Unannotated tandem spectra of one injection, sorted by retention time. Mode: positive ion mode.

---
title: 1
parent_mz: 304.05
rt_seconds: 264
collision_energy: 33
mz: [110.94, 199.08, 255.04, 269.25, 272.05, 285.12, 285.97, 286.77]
intensity: [2, 19, 1, 3, 1, 6, 5, 100]

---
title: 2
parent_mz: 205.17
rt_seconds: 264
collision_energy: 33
mz: [148.99, 159.15, 169.18, 170.09, 172.00, 172.92, 174.01, 186.01, 187.04, 187.82]
intensity: [8, 1, 9, 26, 1, 2, 1, 43, 100, 8]

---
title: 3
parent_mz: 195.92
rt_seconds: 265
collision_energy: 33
mz: [132.82, 134.01, 135.08, 149.14, 151.13, 163.10, 164.02, 167.01, 167.97, 176.99, 178.06, 179.05, 181.28, 181.92]
intensity: [1, 4, 2, 1, 1, 28, 100, 2, 2, 10, 6, 4, 2, 4]

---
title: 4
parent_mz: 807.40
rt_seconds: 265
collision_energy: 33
mz: [448.33, 460.36, 490.44, 492.38, 522.51, 595.63, 613.35, 643.37, 645.39, 652.37, 684.42, 757.58, 775.52]
intensity: [2, 1, 1, 3, 6, 2, 39, 1, 100, 4, 20, 1, 49]

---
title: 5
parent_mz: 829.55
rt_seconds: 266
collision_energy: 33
mz: [675.57, 676.56, 753.48, 754.58, 797.48, 798.47]
intensity: [3, 3, 4, 2, 100, 44]

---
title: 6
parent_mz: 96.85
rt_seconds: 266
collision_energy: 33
mz: [95.92, 96.96]
intensity: [100, 66]

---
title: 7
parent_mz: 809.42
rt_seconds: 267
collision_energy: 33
mz: [613.41, 614.41, 615.41, 645.41, 646.47, 652.31, 653.48, 684.44, 685.49, 757.49, 775.56, 776.49, 777.55]
intensity: [23, 11, 2, 16, 7, 3, 2, 5, 2, 1, 100, 47, 12]

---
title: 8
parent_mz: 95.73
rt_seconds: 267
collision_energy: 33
mz: [66.92, 95.78]
intensity: [1, 100]

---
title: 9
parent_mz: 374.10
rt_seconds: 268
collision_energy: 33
mz: [235.09, 253.05, 327.14, 328.25, 338.38, 339.04, 355.45, 357.12]
intensity: [14, 16, 2, 9, 2, 7, 3, 100]

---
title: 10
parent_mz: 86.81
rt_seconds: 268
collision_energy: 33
mz: [68.89, 86.89]
intensity: [1, 100]

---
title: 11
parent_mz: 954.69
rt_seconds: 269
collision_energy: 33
mz: [385.33, 611.52, 626.70, 627.44, 628.43, 637.56, 639.57, 640.52, 669.36, 670.45, 760.43, 761.53, 774.61, 791.78, 792.53, 793.51, 799.56, 830.72, 831.56, 832.50, 922.52, 923.51]
intensity: [2, 2, 1, 7, 2, 1, 10, 2, 10, 1, 7, 4, 2, 16, 100, 23, 1, 2, 11, 3, 8, 4]

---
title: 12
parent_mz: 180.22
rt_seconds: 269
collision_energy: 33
mz: [123.02, 132.12, 132.97, 134.02, 135.03, 136.06, 136.91, 144.95, 146.82, 148.01, 148.98, 151.07, 152.03, 153.07, 161.01, 162.00, 163.03, 179.96]
intensity: [1, 19, 95, 100, 19, 1, 1, 1, 2, 4, 2, 3, 2, 1, 8, 9, 69, 2]

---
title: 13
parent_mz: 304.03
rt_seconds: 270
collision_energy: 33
mz: [110.95, 199.09, 267.32, 268.45, 271.07, 285.28, 286.81]
intensity: [2, 20, 2, 1, 2, 9, 100]

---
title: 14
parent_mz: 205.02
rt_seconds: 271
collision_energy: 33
mz: [149.06, 168.35, 169.13, 170.07, 171.97, 173.03, 186.09, 187.05, 187.90]
intensity: [5, 1, 10, 27, 1, 1, 57, 100, 7]

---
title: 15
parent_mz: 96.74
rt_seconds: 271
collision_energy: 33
mz: [95.91, 97.04]
intensity: [100, 56]

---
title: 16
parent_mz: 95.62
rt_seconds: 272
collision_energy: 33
mz: [94.92, 95.83]
intensity: [34, 100]

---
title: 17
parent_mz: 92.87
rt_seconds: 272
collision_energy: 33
mz: [60.88, 93.03]
intensity: [36, 100]

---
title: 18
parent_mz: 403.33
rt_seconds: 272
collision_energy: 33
mz: [190.00, 191.14, 208.15, 216.12, 217.14, 234.05, 235.18, 312.38, 313.32, 314.27, 339.26, 340.22, 356.45, 357.37, 358.45, 359.36, 360.44, 384.23, 385.30, 386.32]
intensity: [19, 2, 5, 8, 1, 73, 7, 2, 18, 3, 4, 1, 8, 63, 19, 25, 5, 12, 100, 21]

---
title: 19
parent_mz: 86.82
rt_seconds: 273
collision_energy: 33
mz: [68.87, 86.96]
intensity: [1, 100]

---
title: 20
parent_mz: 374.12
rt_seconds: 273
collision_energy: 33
mz: [235.01, 253.09, 338.34, 339.07, 357.07]
intensity: [15, 6, 2, 7, 100]

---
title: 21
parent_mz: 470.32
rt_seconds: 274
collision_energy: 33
mz: [453.43]
intensity: [100]

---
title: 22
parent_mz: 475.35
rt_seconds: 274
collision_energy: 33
mz: [149.12, 258.15, 325.51, 336.07, 347.34, 348.31, 384.40, 394.68, 399.10, 404.95, 406.48, 408.01, 430.81, 431.70, 432.36, 439.27, 442.41, 443.60, 447.88, 456.43, 457.34, 458.40]
intensity: [13, 9, 8, 11, 72, 12, 19, 34, 9, 21, 14, 11, 20, 38, 11, 10, 14, 22, 9, 31, 100, 59]

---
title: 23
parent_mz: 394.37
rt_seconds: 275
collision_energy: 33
mz: [191.11, 209.17, 341.26, 377.03]
intensity: [10, 81, 1, 100]

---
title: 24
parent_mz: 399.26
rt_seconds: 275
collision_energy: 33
mz: [192.60, 212.49, 231.05, 281.03, 307.25, 309.29, 310.52, 315.41, 325.06, 338.08, 339.35, 352.50, 353.46, 354.43, 355.46, 363.31, 366.48, 367.44, 368.49, 380.55, 381.28, 389.87]
intensity: [12, 15, 18, 10, 10, 47, 9, 9, 10, 15, 89, 18, 25, 28, 40, 25, 22, 13, 9, 100, 78, 19]

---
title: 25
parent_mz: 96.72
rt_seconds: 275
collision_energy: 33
mz: [54.91, 96.91]
intensity: [1, 100]

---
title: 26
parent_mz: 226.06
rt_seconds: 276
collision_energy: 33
mz: [208.37, 209.18]
intensity: [2, 100]

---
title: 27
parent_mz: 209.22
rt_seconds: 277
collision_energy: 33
mz: [133.05, 133.97, 134.97, 136.06]
intensity: [35, 100, 64, 9]

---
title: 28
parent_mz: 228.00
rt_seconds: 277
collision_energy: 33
mz: [209.44, 210.10, 211.16]
intensity: [4, 100, 2]

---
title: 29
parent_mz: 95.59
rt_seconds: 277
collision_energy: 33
mz: [94.86, 95.99]
intensity: [40, 100]

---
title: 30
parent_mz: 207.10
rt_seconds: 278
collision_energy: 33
mz: [131.99, 133.04, 134.01, 135.01, 136.15, 173.97, 179.16, 180.22, 187.99, 189.06]
intensity: [26, 100, 46, 11, 2, 2, 6, 2, 1, 2]

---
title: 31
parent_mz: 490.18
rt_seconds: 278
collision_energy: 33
mz: [473.24]
intensity: [100]

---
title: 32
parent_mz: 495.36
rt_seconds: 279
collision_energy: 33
mz: [254.84, 255.47, 269.19, 317.27, 327.22, 328.40, 329.35, 331.52, 403.22, 420.51, 421.22, 427.12, 448.24, 449.29, 451.17, 452.28, 459.23, 463.55, 475.38, 476.62, 477.48, 478.44]
intensity: [17, 18, 9, 7, 100, 29, 9, 9, 8, 22, 8, 7, 10, 27, 11, 11, 19, 9, 9, 49, 82, 17]

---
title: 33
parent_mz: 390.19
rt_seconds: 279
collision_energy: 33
mz: [194.11, 219.16, 297.07, 313.28, 314.23, 315.43, 316.37, 326.23, 327.50, 331.37, 342.96, 344.23, 345.24, 353.32, 354.15, 355.21, 357.26, 359.30, 370.70, 371.77, 372.41, 373.42]
intensity: [2, 3, 3, 4, 2, 8, 2, 2, 2, 2, 3, 2, 5, 2, 2, 4, 4, 6, 4, 33, 100, 65]

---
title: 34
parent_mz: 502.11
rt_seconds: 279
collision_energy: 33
mz: [157.11, 173.05, 185.09, 191.10, 199.21, 203.18, 207.16, 213.08, 227.35, 229.24, 231.26, 259.21, 269.22, 287.31, 304.11, 305.18, 395.26, 413.37, 431.31, 449.33, 483.58, 484.25]
intensity: [4, 4, 4, 4, 4, 7, 4, 9, 6, 5, 3, 14, 100, 100, 4, 7, 3, 7, 18, 57, 4, 20]

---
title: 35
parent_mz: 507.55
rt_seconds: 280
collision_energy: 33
mz: [201.10, 203.04, 204.10, 309.38, 327.28, 328.26, 329.33, 330.39, 447.65, 462.33, 489.40]
intensity: [13, 100, 4, 2, 78, 13, 43, 7, 2, 1, 5]

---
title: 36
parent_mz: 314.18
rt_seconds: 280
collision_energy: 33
mz: [132.99, 134.02, 135.07, 136.10, 192.07, 193.07, 194.06, 282.27, 296.20]
intensity: [6, 37, 55, 1, 100, 39, 2, 3, 1]

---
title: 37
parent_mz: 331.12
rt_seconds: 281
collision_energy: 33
mz: [122.06, 191.88, 202.19, 243.25, 253.07, 255.18, 257.34, 267.17, 268.36, 277.17, 284.22, 285.25, 286.28, 287.17, 295.24, 298.31, 299.30, 311.20, 312.58, 313.37, 314.33, 316.20]
intensity: [5, 5, 4, 3, 5, 4, 26, 5, 3, 3, 6, 7, 3, 4, 25, 9, 6, 4, 41, 100, 74, 4]

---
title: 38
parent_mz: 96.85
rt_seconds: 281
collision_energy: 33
mz: [95.86, 96.87]
intensity: [100, 59]

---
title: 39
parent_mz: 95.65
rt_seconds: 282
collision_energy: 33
mz: [67.88, 92.98, 95.81]
intensity: [1, 1, 100]

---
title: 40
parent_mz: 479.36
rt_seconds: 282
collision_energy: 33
mz: [171.07, 203.11, 243.19, 244.95, 246.11, 257.13, 261.13, 262.21, 275.25, 276.25, 299.17, 300.27, 306.45, 317.22, 318.37, 359.39, 423.20, 424.25, 442.84, 460.35, 461.36, 462.46]
intensity: [1, 3, 4, 11, 2, 8, 19, 3, 100, 10, 45, 5, 2, 96, 10, 4, 88, 15, 1, 8, 5, 2]

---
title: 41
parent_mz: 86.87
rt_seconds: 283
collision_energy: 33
mz: [68.94, 86.93]
intensity: [1, 100]

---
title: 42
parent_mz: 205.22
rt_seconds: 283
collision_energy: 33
mz: [134.10, 148.86, 168.32, 169.20, 170.10, 172.92, 173.91, 178.17, 185.94, 187.09, 188.00]
intensity: [1, 7, 1, 9, 28, 2, 2, 2, 45, 100, 5]

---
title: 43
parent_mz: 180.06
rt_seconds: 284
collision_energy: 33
mz: [123.04, 131.10, 132.04, 133.03, 133.99, 135.09, 137.05, 145.03, 146.94, 148.07, 150.98, 152.17, 159.82, 160.99, 162.02, 162.96, 164.82, 165.98, 180.22]
intensity: [2, 2, 26, 100, 70, 13, 2, 1, 3, 5, 6, 2, 1, 10, 12, 63, 1, 1, 3]

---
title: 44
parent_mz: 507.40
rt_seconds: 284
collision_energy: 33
mz: [201.12, 202.99, 204.10, 309.29, 310.38, 311.39, 327.20, 328.29, 329.30, 330.28, 460.26, 461.45, 471.57, 489.40, 490.53]
intensity: [2, 15, 1, 7, 1, 1, 100, 18, 27, 6, 2, 2, 1, 17, 5]

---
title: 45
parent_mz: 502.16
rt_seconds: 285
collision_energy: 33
mz: [163.11, 173.01, 207.24, 213.11, 221.09, 227.28, 229.24, 243.27, 259.34, 269.14, 287.26, 304.44, 305.26, 413.31, 431.57, 448.88, 449.52, 466.39, 467.25, 483.37, 484.25, 485.18]
intensity: [2, 3, 4, 2, 3, 2, 6, 4, 5, 35, 100, 7, 13, 4, 2, 6, 13, 3, 6, 3, 8, 2]

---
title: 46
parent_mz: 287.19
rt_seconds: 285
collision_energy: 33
mz: [105.98, 161.28, 163.06, 173.17, 177.10, 185.08, 187.18, 191.20, 199.18, 203.22, 205.29, 213.16, 215.25, 217.22, 219.05, 227.22, 229.25, 231.20, 243.28, 245.32, 259.29, 269.24]
intensity: [11, 6, 10, 7, 7, 5, 7, 6, 8, 9, 6, 12, 6, 5, 5, 8, 19, 9, 18, 13, 10, 100]

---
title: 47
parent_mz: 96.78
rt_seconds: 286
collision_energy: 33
mz: [68.95, 96.86]
intensity: [2, 100]

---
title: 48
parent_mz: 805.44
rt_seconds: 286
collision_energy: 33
mz: [325.41, 357.38, 458.34, 478.34, 487.43, 490.50, 519.17, 593.26, 611.39, 642.69, 643.34, 737.47, 755.40, 771.65, 772.74, 773.43, 774.40]
intensity: [2, 1, 2, 1, 2, 3, 1, 1, 86, 8, 100, 1, 2, 3, 15, 98, 1]

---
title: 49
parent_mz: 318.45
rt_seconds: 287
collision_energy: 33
mz: [256.26, 257.31, 300.36, 301.45]
intensity: [100, 17, 12, 2]

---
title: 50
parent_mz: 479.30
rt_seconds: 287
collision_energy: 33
mz: [245.05, 246.09, 257.09, 258.28, 261.21, 275.07, 276.21, 299.25, 306.43, 317.21, 318.20, 359.36, 360.22, 389.39, 411.46, 423.26, 424.37, 433.01, 443.44, 460.15, 461.35, 462.26]
intensity: [32, 5, 44, 5, 6, 100, 9, 3, 2, 99, 19, 18, 3, 2, 2, 49, 10, 3, 5, 5, 7, 2]

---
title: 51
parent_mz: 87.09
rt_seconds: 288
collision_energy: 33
mz: [68.94, 86.92]
intensity: [2, 100]

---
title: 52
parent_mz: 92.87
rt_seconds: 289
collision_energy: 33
mz: [60.87, 64.94, 73.92, 74.85, 91.31, 92.98]
intensity: [30, 2, 1, 3, 5, 100]

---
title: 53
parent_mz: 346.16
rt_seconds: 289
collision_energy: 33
mz: [109.08, 155.13, 172.97, 195.20, 213.05, 235.30, 239.28, 257.08, 275.32, 292.50, 293.20, 310.98, 327.31, 328.43]
intensity: [1, 14, 45, 16, 100, 3, 1, 3, 69, 4, 69, 49, 2, 3]

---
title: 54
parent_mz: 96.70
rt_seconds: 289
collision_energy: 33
mz: [95.87, 96.88]
intensity: [100, 49]

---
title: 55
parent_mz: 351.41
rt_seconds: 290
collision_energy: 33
mz: [171.00, 195.17, 235.15, 236.26, 249.40, 253.27, 254.15, 263.13, 281.25, 282.25, 315.36, 316.45, 320.02, 333.28, 334.32, 341.31]
intensity: [2, 7, 27, 3, 1, 13, 3, 3, 44, 8, 9, 1, 1, 100, 12, 1]

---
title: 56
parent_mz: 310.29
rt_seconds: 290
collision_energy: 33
mz: [144.81, 162.97, 291.42, 292.86]
intensity: [3, 12, 2, 100]

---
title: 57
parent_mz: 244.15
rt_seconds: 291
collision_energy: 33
mz: [226.26]
intensity: [100]

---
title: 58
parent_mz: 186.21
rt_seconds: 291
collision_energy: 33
mz: [56.78, 68.84, 70.86, 84.98, 98.79, 110.00, 112.76, 124.85, 126.97, 139.14, 150.84, 152.98, 153.84, 157.03, 167.00, 168.14, 169.07, 186.40]
intensity: [68, 2, 100, 71, 11, 5, 5, 1, 3, 1, 2, 1, 2, 3, 12, 10, 20, 2]

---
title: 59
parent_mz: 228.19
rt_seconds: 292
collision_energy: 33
mz: [94.98, 97.02, 109.02, 110.97, 114.96, 119.09, 127.09, 129.18, 133.11, 135.26, 136.95, 147.14, 151.03, 155.06, 158.89, 175.21, 193.16, 195.15, 209.32, 210.29, 211.20, 212.31]
intensity: [3, 3, 4, 2, 1, 1, 1, 2, 2, 2, 1, 2, 3, 1, 5, 57, 100, 1, 2, 42, 73, 1]

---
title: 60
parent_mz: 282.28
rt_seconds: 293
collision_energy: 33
mz: [250.23, 251.29]
intensity: [100, 10]

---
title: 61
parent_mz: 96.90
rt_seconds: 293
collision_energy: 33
mz: [95.75, 96.88]
intensity: [100, 53]

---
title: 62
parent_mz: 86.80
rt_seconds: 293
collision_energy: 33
mz: [68.89, 86.89]
intensity: [1, 100]

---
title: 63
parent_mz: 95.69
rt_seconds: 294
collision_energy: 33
mz: [68.02, 95.85]
intensity: [1, 100]

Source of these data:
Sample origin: Nicotiana tabacum
This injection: method: LC-MS positive ion mode, Thermo LTQ; material: leaf; strain: White Burley
Dataset: M-CMV infected Nicotiana tabacum
